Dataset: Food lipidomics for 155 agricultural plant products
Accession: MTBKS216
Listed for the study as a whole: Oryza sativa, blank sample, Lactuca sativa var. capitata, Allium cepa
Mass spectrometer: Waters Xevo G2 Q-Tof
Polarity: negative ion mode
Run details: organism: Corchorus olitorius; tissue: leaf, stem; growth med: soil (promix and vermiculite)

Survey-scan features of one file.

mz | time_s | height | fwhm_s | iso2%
137.037 | 664 | 1.9e2 | 1 | -
697.480 | 665 | 5.1e2 | 5 | -
734.468 | 665 | 2.8e2 | 2 | -
199.805 | 665 | 3.2e2 | 2 | -
106.044 | 665 | 2.3e2 | 3 | -
161.893 | 665 | 2.2e2 | 3 | -
144.882 | 665 | 3.3e2 | 2 | -
755.436 | 666 | 3.8e2 | 2 | -
320.716 | 666 | 3.6e2 | 4 | -
938.533 | 666 | 2.9e2 | 3 | -
324.719 | 667 | 3.6e2 | 3 | -
221.844 | 667 | 2.7e2 | 2 | -
734.455 | 667 | 2.0e2 | 3 | -
692.437 | 667 | 1.9e2 | 1 | -
937.546 | 667 | 3.0e2 | 3 | -
756.458 | 667 | 2.9e2 | 2 | -
694.464 | 668 | 2.5e2 | 3 | -
754.432 | 668 | 4.1e2 | 2 | -
127.049 | 668 | 2.1e2 | 2 | -
112.998 | 669 | 2.3e2 | 2 | -
670.460 | 669 | 5.6e2 | 3 | -
673.484 | 669 | 4.0e2 | 3 | -
150.070 | 669 | 1.9e2 | 2 | -
699.493 | 669 | 3.9e2 | 4 | -
691.444 | 669 | 3.5e2 | 3 | -
732.448 | 669 | 3.3e2 | 3 | -
758.465 | 669 | 2.4e2 | 1 | -
754.439 | 669 | 2.0e2 | 4 | -
322.714 | 670 | 3.1e2 | 7 | -
692.437 | 670 | 2.3e2 | 2 | -
169.878 | 670 | 1.9e2 | 3 | -
146.965 | 670 | 5.4e2 | 6 | -
142.884 | 670 | 3.4e2 | 6 | -
221.843 | 670 | 1.9e2 | 2 | -
938.532 | 671 | 2.6e2 | 3 | -
299.199 | 672 | 4.1e2 | 2 | -
134.036 | 672 | 2.8e2 | 1 | -
106.041 | 672 | 2.0e2 | 2 | -
195.811 | 672 | 6.6e2 | 2 | -
187.943 | 672 | 2.6e2 | 4 | -
123.058 | 672 | 2.1e2 | 1 | -
162.893 | 673 | 1.9e2 | 4 | -
754.429 | 673 | 2.0e2 | 2 | -
136.048 | 673 | 2.0e2 | 2 | -
697.475 | 673 | 5.8e2 | 5 | -
670.452 | 673 | 5.3e2 | 6 | -
673.468 | 674 | 3.9e2 | 3 | -
937.546 | 674 | 3.2e2 | 3 | -
734.469 | 674 | 2.6e2 | 2 | -
243.899 | 674 | 2.6e2 | 2 | -
734.455 | 674 | 2.7e2 | 2 | -
261.885 | 674 | 2.2e2 | 3 | -
195.809 | 674 | 4.6e2 | 2 | -
106.046 | 674 | 2.2e2 | 3 | -
697.483 | 675 | 5.4e2 | 4 | -
136.052 | 675 | 2.4e2 | 2 | -
673.479 | 675 | 3.8e2 | 1 | -
144.881 | 675 | 3.7e2 | 3 | -
696.472 | 675 | 3.8e2 | 7 | -
756.443 | 675 | 3.4e2 | 3 | -
180.858 | 675 | 2.0e2 | 3 | -
144.885 | 675 | 5.1e2 | 5 | -
122.033 | 676 | 4.3e2 | 1 | -
758.460 | 676 | 3.3e2 | 2 | -
159.973 | 676 | 2.5e2 | 3 | -
672.462 | 676 | 5.3e2 | 3 | -
320.714 | 676 | 4.3e2 | 2 | -
197.808 | 676 | 5.2e2 | 5 | -
937.544 | 676 | 3.0e2 | 2 | -
759.480 | 676 | 2.3e2 | 2 | -
243.953 | 676 | 1.9e2 | 3 | -
699.490 | 677 | 4.2e2 | 2 | -
732.436 | 677 | 2.6e2 | 1 | -
162.893 | 677 | 2.2e2 | 1 | -
231.931 | 677 | 2.1e2 | 2 | -
691.428 | 678 | 7.0e2 | 2 | -
673.472 | 678 | 3.4e2 | 2 | -
734.453 | 678 | 3.6e2 | 3 | -
121.040 | 678 | 2.6e2 | 2 | -
144.881 | 678 | 2.5e2 | 2 | -
937.524 | 678 | 2.3e2 | 3 | -
139.007 | 678 | 1.9e2 | 4 | -
106.044 | 678 | 2.0e2 | 2 | -
697.474 | 679 | 4.5e2 | 3 | -
197.817 | 679 | 2.8e2 | 2 | -
219.846 | 679 | 2.9e2 | 4 | -
124.050 | 679 | 2.5e2 | 2 | -
255.823 | 680 | 3.1e2 | 1 | -
231.934 | 680 | 2.9e2 | 1 | -
951.508 | 680 | 2.8e2 | 4 | -
698.486 | 680 | 2.3e2 | 2 | -
187.944 | 680 | 2.2e2 | 4 | -
758.469 | 680 | 2.1e2 | 2 | -
142.884 | 680 | 3.3e2 | 5 | -
756.436 | 680 | 2.6e2 | 4 | -
670.451 | 680 | 5.5e2 | 1 | -
123.057 | 680 | 3.8e2 | 2 | -
144.877 | 680 | 3.1e2 | 2 | -
699.490 | 681 | 3.6e2 | 6 | -
144.883 | 682 | 3.9e2 | 5 | -
195.813 | 682 | 4.8e2 | 4 | -
107.024 | 682 | 2.4e2 | 4 | -
159.978 | 682 | 1.8e2 | 4 | -
146.968 | 682 | 5.0e2 | 6 | -
187.946 | 682 | 3.0e2 | 3 | -
322.716 | 683 | 3.9e2 | 3 | -
952.518 | 683 | 3.4e2 | 3 | -
106.041 | 683 | 3.3e2 | 3 | -
734.457 | 683 | 3.0e2 | 4 | -
144.879 | 683 | 2.4e2 | 2 | -
758.462 | 683 | 2.2e2 | 3 | -
730.430 | 683 | 2.7e2 | 2 | -
110.037 | 684 | 1.9e2 | 2 | -
937.548 | 684 | 2.6e2 | 2 | -
673.478 | 684 | 2.7e2 | 2 | -
735.465 | 684 | 2.3e2 | 2 | -
694.444 | 684 | 3.0e2 | 5 | -
696.469 | 685 | 4.9e2 | 2 | -
199.804 | 685 | 6.8e2 | 1 | -
299.207 | 685 | 4.3e2 | 2 | -
699.501 | 685 | 2.6e2 | 2 | -
318.717 | 686 | 2.5e2 | 2 | -
694.461 | 686 | 3.2e2 | 2 | -
162.898 | 687 | 3.3e2 | 3 | -
755.425 | 687 | 1.9e2 | 2 | -
696.464 | 687 | 4.0e2 | 2 | -
673.471 | 687 | 3.0e2 | 3 | -
758.449 | 687 | 2.4e2 | 2 | -
299.199 | 688 | 5.5e2 | 2 | -
144.884 | 688 | 3.4e2 | 4 | -
146.966 | 688 | 4.0e2 | 3 | -
937.538 | 688 | 2.2e2 | 3 | -
693.455 | 688 | 6.7e2 | 5 | -
673.484 | 688 | 5.1e2 | 2 | -
138.023 | 688 | 3.0e2 | 2 | -
159.976 | 688 | 2.5e2 | 3 | -
320.722 | 689 | 3.3e2 | 3 | -
699.501 | 689 | 3.2e2 | 3 | -
669.448 | 689 | 7.4e2 | 2 | -
127.051 | 689 | 2.2e2 | 3 | -
754.430 | 689 | 2.8e2 | 6 | -
758.460 | 690 | 2.5e2 | 2 | -
123.056 | 690 | 1.9e2 | 5 | -
938.527 | 690 | 1.9e2 | 3 | -
697.483 | 690 | 6.0e2 | 9 | -
691.438 | 690 | 5.5e2 | 3 | -
951.507 | 690 | 3.7e2 | 2 | -
696.478 | 690 | 3.5e2 | 2 | -
148.055 | 690 | 2.6e2 | 3 | -
732.444 | 691 | 2.6e2 | 3 | -
324.709 | 691 | 2.1e2 | 3 | -
124.048 | 691 | 2.8e2 | 1 | -
144.877 | 691 | 2.1e2 | 2 | -
197.812 | 691 | 4.4e2 | 3 | -
127.053 | 691 | 2.4e2 | 2 | -
195.808 | 692 | 3.3e2 | 2 | -
756.429 | 692 | 2.9e2 | 2 | -
692.451 | 692 | 2.7e2 | 1 | -
130.040 | 692 | 2.3e2 | 2 | -
758.462 | 692 | 2.8e2 | 5 | -
694.450 | 693 | 3.9e2 | 3 | -
756.443 | 693 | 3.1e2 | 2 | -
698.489 | 693 | 3.0e2 | 4 | -
693.445 | 693 | 5.3e2 | 6 | -
670.460 | 693 | 3.5e2 | 3 | -
121.040 | 693 | 2.4e2 | 3 | -
144.881 | 694 | 4.9e2 | 8 | -
144.884 | 694 | 3.6e2 | 3 | -
123.058 | 694 | 2.7e2 | 2 | -
137.010 | 694 | 2.3e2 | 2 | -
734.461 | 694 | 2.2e2 | 2 | -
199.806 | 695 | 2.9e2 | 2 | -
951.481 | 695 | 2.9e2 | 2 | -
257.821 | 695 | 2.3e2 | 5 | -
299.200 | 695 | 3.7e2 | 4 | -
324.710 | 695 | 3.0e2 | 2 | -
219.846 | 696 | 2.3e2 | 3 | -
697.465 | 696 | 4.6e2 | 2 | -
142.885 | 696 | 4.6e2 | 2 | -
732.445 | 696 | 3.2e2 | 1 | -
299.205 | 696 | 5.0e2 | 5 | -
757.457 | 696 | 3.5e2 | 1 | -
146.968 | 697 | 2.6e2 | 3 | -
322.713 | 697 | 3.6e2 | 2 | -
673.477 | 697 | 3.2e2 | 5 | -
137.038 | 697 | 3.1e2 | 5 | -
694.465 | 697 | 2.7e2 | 2 | -
127.053 | 697 | 2.6e2 | 2 | -
691.427 | 697 | 4.3e2 | 3 | -
734.464 | 697 | 3.2e2 | 3 | -
159.979 | 697 | 2.5e2 | 5 | -
780.439 | 697 | 2.2e2 | 1 | -
197.806 | 698 | 7.5e2 | 4 | -
199.804 | 698 | 3.0e2 | 5 | -
691.437 | 698 | 4.3e2 | 3 | -
732.432 | 698 | 2.1e2 | 2 | -
243.900 | 698 | 2.6e2 | 3 | -
144.886 | 699 | 4.0e2 | 2 | -
101.934 | 699 | 2.3e2 | 2 | -
195.812 | 699 | 6.0e2 | 2 | -
124.051 | 699 | 2.5e2 | 8 | -
106.041 | 699 | 2.8e2 | 3 | -
201.953 | 699 | 2.7e2 | 4 | -
672.469 | 700 | 6.5e2 | 11 | -
697.482 | 700 | 5.9e2 | 7 | -
195.805 | 700 | 4.9e2 | 2 | -
123.056 | 700 | 4.0e2 | 2 | -
780.436 | 700 | 2.1e2 | 2 | -
732.438 | 701 | 2.9e2 | 5 | -
120.056 | 701 | 1.9e2 | 2 | -
144.881 | 701 | 3.6e2 | 2 | -
142.881 | 701 | 3.2e2 | 2 | -
694.458 | 701 | 2.4e2 | 3 | -
146.967 | 701 | 5.2e2 | 1 | -
735.457 | 701 | 4.3e2 | 1 | -
216.879 | 701 | 2.3e2 | 2 | -
322.714 | 701 | 3.6e2 | 5 | -
199.808 | 701 | 1.9e2 | 3 | -
219.846 | 702 | 3.2e2 | 2 | -
101.936 | 702 | 1.9e2 | 2 | -
694.452 | 702 | 3.2e2 | 2 | -
255.823 | 702 | 2.4e2 | 2 | -
670.458 | 702 | 4.6e2 | 3 | -
696.472 | 702 | 4.6e2 | 3 | -
169.878 | 702 | 2.7e2 | 2 | -
938.535 | 702 | 2.1e2 | 3 | -
299.204 | 702 | 6.6e2 | 3 | -
691.444 | 703 | 3.4e2 | 2 | -
699.494 | 703 | 2.9e2 | 1 | -
142.881 | 703 | 2.5e2 | 2 | -
106.041 | 703 | 2.3e2 | 2 | -
144.879 | 703 | 3.4e2 | 2 | -
758.454 | 703 | 2.4e2 | 2 | -
756.447 | 704 | 3.6e2 | 5 | -
320.711 | 704 | 2.9e2 | 2 | -
148.054 | 705 | 4.7e2 | 1 | -
199.806 | 705 | 2.6e2 | 1 | -
159.976 | 705 | 3.7e2 | 3 | -
219.849 | 705 | 3.4e2 | 2 | -
124.052 | 705 | 2.9e2 | 2 | -
937.548 | 706 | 2.5e2 | 3 | -
243.894 | 706 | 3.3e2 | 2 | -
322.720 | 706 | 3.3e2 | 2 | -
195.811 | 706 | 5.6e2 | 7 | -
221.842 | 706 | 4.0e2 | 3 | -
122.037 | 706 | 2.7e2 | 2 | -
134.035 | 706 | 2.3e2 | 3 | -
197.808 | 706 | 6.2e2 | 4 | -
699.490 | 706 | 3.0e2 | 2 | -
324.714 | 707 | 2.0e2 | 6 | -
696.453 | 707 | 2.8e2 | 2 | -
734.455 | 707 | 2.6e2 | 2 | -
187.943 | 707 | 2.5e2 | 6 | -
670.458 | 708 | 5.4e2 | 3 | -
123.055 | 708 | 2.3e2 | 2 | -
123.060 | 708 | 2.5e2 | 3 | -
112.987 | 708 | 2.3e2 | 2 | -
231.932 | 708 | 2.3e2 | 3 | -
691.432 | 708 | 3.4e2 | 2 | -
148.050 | 708 | 2.6e2 | 2 | -
127.051 | 708 | 2.5e2 | 3 | -
219.845 | 709 | 3.3e2 | 2 | -
255.822 | 709 | 2.0e2 | 4 | -
673.483 | 709 | 5.0e2 | 4 | -
137.032 | 709 | 2.8e2 | 2 | -
699.500 | 709 | 2.2e2 | 4 | -
139.007 | 709 | 2.0e2 | 3 | -
938.555 | 709 | 1.9e2 | 2 | -
756.437 | 710 | 2.4e2 | 1 | -
758.468 | 710 | 2.3e2 | 3 | -
243.902 | 710 | 2.3e2 | 3 | -
691.441 | 710 | 4.4e2 | 3 | -
136.052 | 710 | 2.7e2 | 3 | -
734.460 | 710 | 2.0e2 | 1 | -
322.713 | 710 | 3.6e2 | 5 | -
142.884 | 710 | 3.3e2 | 2 | -
152.045 | 710 | 2.9e2 | 1 | -
937.525 | 710 | 2.0e2 | 2 | -
758.455 | 711 | 2.2e2 | 2 | -
485.284 | 711 | 2.9e2 | 1 | -
124.055 | 711 | 2.3e2 | 2 | -
697.479 | 712 | 5.7e2 | 3 | -
757.456 | 712 | 2.9e2 | 2 | -
106.042 | 712 | 2.6e2 | 3 | -
672.470 | 712 | 5.4e2 | 6 | -
937.532 | 712 | 2.6e2 | 2 | -
199.805 | 713 | 4.8e2 | 2 | -
107.025 | 713 | 2.1e2 | 2 | -
130.035 | 713 | 2.0e2 | 2 | -
732.441 | 713 | 2.5e2 | 2 | -
144.878 | 713 | 2.9e2 | 3 | -
180.862 | 713 | 2.9e2 | 1 | -
123.057 | 713 | 2.7e2 | 2 | -
694.457 | 714 | 5.4e2 | 2 | -
146.964 | 714 | 3.5e2 | 2 | -
158.889 | 714 | 2.2e2 | 2 | -
299.202 | 714 | 7.2e2 | 6 | -
734.461 | 714 | 2.6e2 | 2 | -
195.811 | 714 | 4.6e2 | 5 | -
123.050 | 714 | 3.5e2 | 1 | -
136.051 | 714 | 2.8e2 | 2 | -
699.491 | 714 | 3.0e2 | 3 | -
754.439 | 714 | 2.5e2 | 2 | -
670.459 | 715 | 6.7e2 | 4 | -
255.823 | 715 | 2.4e2 | 3 | -
187.942 | 715 | 2.1e2 | 2 | -
318.719 | 715 | 1.9e2 | 3 | -
299.204 | 716 | 4.3e2 | 3 | -
674.490 | 716 | 2.4e2 | 3 | -
101.936 | 716 | 2.4e2 | 4 | -
219.849 | 716 | 3.0e2 | 2 | -
159.976 | 716 | 3.4e2 | 2 | -
758.467 | 716 | 2.3e2 | 3 | -
162.890 | 717 | 2.9e2 | 1 | -
300.204 | 717 | 1.9e2 | 4 | -
322.715 | 717 | 5.3e2 | 6 | -
699.501 | 717 | 4.3e2 | 2 | -
673.489 | 718 | 3.4e2 | 3 | -
197.809 | 718 | 4.9e2 | 7 | -
221.843 | 718 | 2.9e2 | 3 | -
732.441 | 718 | 2.4e2 | 2 | -
219.843 | 718 | 3.3e2 | 5 | -
182.842 | 718 | 1.9e2 | 3 | -
320.722 | 719 | 2.8e2 | 1 | -
106.041 | 719 | 2.8e2 | 3 | -
257.821 | 719 | 2.5e2 | 5 | -
124.054 | 719 | 2.4e2 | 2 | -
130.040 | 719 | 2.7e2 | 1 | -
696.475 | 719 | 4.5e2 | 2 | -
112.997 | 719 | 2.5e2 | 1 | -
754.437 | 720 | 3.2e2 | 2 | -
673.479 | 720 | 2.4e2 | 3 | -
697.477 | 720 | 3.9e2 | 3 | -
694.454 | 720 | 3.5e2 | 1 | -
197.804 | 720 | 4.9e2 | 3 | -
144.882 | 720 | 4.6e2 | 4 | -
670.446 | 720 | 5.4e2 | 2 | -
195.813 | 720 | 4.0e2 | 3 | -
320.716 | 720 | 3.3e2 | 4 | -
142.882 | 720 | 3.0e2 | 4 | -
221.838 | 721 | 2.6e2 | 3 | -
136.052 | 721 | 2.2e2 | 2 | -
127.049 | 722 | 2.6e2 | 4 | -
139.009 | 722 | 1.9e2 | 2 | -
137.031 | 722 | 1.9e2 | 4 | -
694.453 | 722 | 2.3e2 | 1 | -
755.435 | 723 | 2.3e2 | 2 | -
698.478 | 723 | 2.7e2 | 2 | -
148.052 | 723 | 2.0e2 | 6 | -
734.448 | 723 | 3.3e2 | 2 | -
758.479 | 723 | 2.9e2 | 1 | -
754.426 | 723 | 2.8e2 | 3 | -
672.470 | 724 | 6.3e2 | 9 | -
756.450 | 724 | 3.5e2 | 4 | -
324.710 | 724 | 2.3e2 | 2 | -
121.042 | 724 | 1.9e2 | 4 | -
697.487 | 724 | 3.5e2 | 3 | -
780.444 | 724 | 2.2e2 | 2 | -
299.201 | 724 | 4.0e2 | 3 | -
106.043 | 724 | 3.1e2 | 4 | -
219.842 | 724 | 2.8e2 | 5 | -
243.898 | 725 | 3.1e2 | 2 | -
320.713 | 725 | 2.8e2 | 1 | -
199.805 | 725 | 2.4e2 | 6 | -
180.860 | 725 | 2.9e2 | 2 | -
255.821 | 725 | 2.0e2 | 3 | -
177.857 | 725 | 3.5e2 | 2 | -
673.472 | 726 | 4.4e2 | 3 | -
124.055 | 726 | 2.2e2 | 2 | -
144.881 | 726 | 3.7e2 | 4 | -
674.482 | 726 | 3.3e2 | 1 | -
299.208 | 726 | 5.6e2 | 2 | -
670.452 | 726 | 4.6e2 | 5 | -
734.464 | 726 | 3.4e2 | 2 | -
261.893 | 726 | 2.4e2 | 1 | -
137.037 | 726 | 2.1e2 | 1 | -
219.848 | 727 | 4.0e2 | 2 | -
221.847 | 727 | 3.0e2 | 2 | -
324.713 | 727 | 2.4e2 | 1 | -
667.418 | 727 | 1.9e2 | 2 | -
180.843 | 727 | 6.2e2 | 3 | -
322.713 | 728 | 3.8e2 | 4 | -
127.053 | 728 | 1.9e2 | 5 | -
231.930 | 728 | 2.0e2 | 2 | -
691.439 | 728 | 4.8e2 | 3 | -
160.890 | 729 | 1.9e2 | 2 | -
137.032 | 729 | 1.9e2 | 5 | -
758.462 | 729 | 3.1e2 | 3 | -
159.973 | 729 | 1.8e2 | 5 | -
187.944 | 729 | 2.7e2 | 3 | -
672.469 | 730 | 5.0e2 | 3 | -
670.459 | 730 | 3.6e2 | 3 | -
322.716 | 730 | 3.4e2 | 5 | -
130.041 | 730 | 2.2e2 | 4 | -
119.025 | 730 | 1.9e2 | 2 | -
673.484 | 730 | 6.4e2 | 2 | -
197.808 | 731 | 4.8e2 | 3 | -
134.038 | 731 | 2.7e2 | 2 | -
756.454 | 731 | 2.5e2 | 3 | -
699.494 | 731 | 2.9e2 | 2 | -
